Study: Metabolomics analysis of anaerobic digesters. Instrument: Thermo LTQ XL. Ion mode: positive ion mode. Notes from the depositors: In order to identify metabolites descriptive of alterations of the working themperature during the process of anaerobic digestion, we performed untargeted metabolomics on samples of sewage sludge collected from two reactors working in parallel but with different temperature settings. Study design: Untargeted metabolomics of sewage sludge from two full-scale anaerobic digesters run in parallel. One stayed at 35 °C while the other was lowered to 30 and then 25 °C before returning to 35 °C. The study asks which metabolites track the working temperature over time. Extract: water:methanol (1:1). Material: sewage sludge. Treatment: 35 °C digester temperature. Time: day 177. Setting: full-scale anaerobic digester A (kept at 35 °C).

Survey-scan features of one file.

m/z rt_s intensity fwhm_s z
512.414 32 1.3e4 6 -
536.436 32 1.2e4 5 -
277.960 32 9.4e3 17 -
444.404 32 9.1e3 6 -
391.284 33 1.8e4 7 1
324.256 33 7.9e3 7 -
294.206 34 2.8e4 5 -
273.169 34 1.1e4 4 -
100.112 34 7.5e3 20 -
270.279 35 2.4e4 6 -
385.346 35 1.5e4 4 -
342.227 35 1.4e4 4 -
398.253 35 9.6e3 5 -
313.248 35 9.4e3 4 -
316.212 35 8.2e3 6 -
81.044 35 7.6e3 9 -
60.044 36 3.3e5 8 -
372.274 36 3.9e4 5 1
264.159 36 2.6e4 4 -
361.331 36 2.3e4 6 -
203.121 36 1.4e4 5 -
267.172 36 1.3e4 5 -
394.206 36 1.2e4 4 -
375.346 36 1.1e4 4 -
399.250 36 1.1e4 5 -
300.253 36 9.5e3 6 -
277.128 36 8.0e3 6 -
393.285 36 7.4e3 4 -
347.315 37 2.4e4 5 -
378.357 37 2.1e4 5 -
111.066 37 1.9e4 8 -
245.131 37 1.8e4 4 -
245.988 37 1.5e4 5 -
227.127 37 1.3e4 8 -
133.027 37 1.1e4 15 -
405.357 37 1.1e4 6 -
291.143 37 1.1e4 4 -
306.300 37 8.9e3 5 -
275.185 37 8.5e3 4 -
480.424 37 8.3e3 10 -
